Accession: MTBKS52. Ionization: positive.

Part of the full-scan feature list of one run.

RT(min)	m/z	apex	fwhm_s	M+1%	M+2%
5.83	111.518	9.1e0	5	-	-
5.84	117.957	9.1e0	5	-	-
5.84	139.984	1.3e1	4	-	-
5.84	100.010	7.1e0	9	-	-
5.85	111.982	1.5e1	7	-	-
5.85	100.509	1.2e1	14	-	-
5.85	831.175	8.1e0	3	-	-
5.87	143.039	8.6e0	3	-	-
5.87	1317.100	8.1e0	3	-	-
5.88	130.009	2.0e1	9	-	-
5.88	171.990	1.5e1	3	-	-
5.88	210.013	1.0e1	3	-	-
5.89	141.961	5.3e1	9	-	-
5.89	113.016	6.2e0	5	-	-
5.91	142.964	8.1e0	5	-	-
5.93	186.955	3.9e1	10	-	-
5.93	139.037	2.6e1	3	-	-
5.93	112.017	2.5e1	22	-	-
5.94	102.018	2.0e1	11	-	-
5.94	154.995	2.0e1	8	-	-
5.94	121.030	1.5e1	3	-	-
5.95	358.147	3.3e1	3	-	-
5.97	130.015	1.7e1	6	-	-
5.97	111.520	6.8e0	9	-	-
5.98	111.984	2.1e1	6	-	-
6.05	112.955	1.6e1	4	-	-
6.05	1494.605	6.1e0	5	-	-
6.05	700.195	2.6e1	3	-	-
6.05	1490.974	8.1e0	3	-	-
6.06	117.947	1.0e1	4	-	-
6.06	111.515	6.1e0	3	-	-
6.08	102.019	1.4e1	3	-	-
6.08	353.074	8.1e0	4	-	-
6.08	155.989	6.1e0	5	-	-
6.09	158.001	3.0e1	6	-	-
6.10	141.959	5.5e1	8	-	-
6.11	186.959	4.9e1	14	-	-
6.11	128.954	5.3e1	10	-	-
6.14	110.018	2.3e1	31	-	-
6.15	690.209	2.8e1	6	-	-
6.19	169.979	2.1e1	3	-	-
6.19	114.963	7.2e0	4	-	-
6.19	201.008	7.1e0	7	-	-
6.22	159.968	1.5e1	3	-	-
6.22	117.960	1.0e1	3	-	-
6.23	130.010	1.9e1	6	-	-
6.23	1461.881	1.4e1	5	-	-
6.24	557.154	2.6e1	5	-	-
6.24	143.958	8.8e0	4	-	-
6.25	186.954	3.8e1	8	-	-
6.25	342.317	2.1e1	3	-	-
6.27	111.983	2.3e1	12	-	-
6.27	169.978	1.4e1	4	-	-
6.27	102.010	1.5e1	8	-	-
6.28	115.069	5.9e0	4	-	-
6.30	102.094	1.3e1	6	-	-
6.31	100.508	1.2e1	16	-	-
6.32	158.004	3.5e1	14	-	-
6.32	510.151	6.1e0	2	-	-
6.33	112.018	3.2e1	17	-	-
6.34	179.148	1.9e1	3	-	-
6.34	236.943	9.1e0	2	-	-
6.35	430.130	2.8e1	3	-	-
6.35	111.518	7.1e0	7	-	-
6.35	116.973	7.1e0	4	-	-
6.38	169.974	2.4e1	6	-	-
6.38	113.012	8.1e0	7	-	-
6.38	669.180	2.4e1	6	-	-
6.38	112.956	1.5e1	6	-	-
6.39	159.965	1.1e1	4	-	-
6.40	102.013	1.5e1	8	-	-
6.42	778.228	2.2e1	4	-	-
6.42	802.205	1.7e1	4	-	-
6.42	117.951	1.0e1	4	-	-
6.43	873.172	4.7e1	5	50	-
6.43	801.217	4.3e1	4	-	-
6.44	825.284	6.3e0	3	-	-
6.45	126.960	7.1e0	4	-	-
6.46	177.129	6.1e0	4	-	-
6.47	111.517	1.1e1	4	-	-
6.48	241.885	1.3e1	4	-	-
6.49	143.040	1.0e1	11	-	-
6.50	158.000	3.6e1	13	-	-
6.50	405.119	1.0e1	4	-	-
6.51	100.510	1.4e1	10	-	-
6.51	102.092	1.1e1	5	-	-
6.52	115.965	1.7e1	8	-	-
6.52	114.970	1.6e1	6	-	-
6.52	112.956	1.3e1	6	-	-
6.53	143.956	9.1e0	3	-	-
6.53	110.519	6.1e0	5	-	-
6.54	128.952	5.6e1	18	-	-
6.55	186.958	4.2e1	5	-	-
6.55	130.007	1.7e1	6	-	-
6.55	114.976	1.0e1	5	-	-
6.55	124.958	6.1e0	5	-	-
6.56	111.518	1.4e1	2	-	-
6.56	149.956	1.3e1	2	-	-
6.59	699.179	6.1e0	3	-	-
6.59	140.951	6.1e0	5	-	-
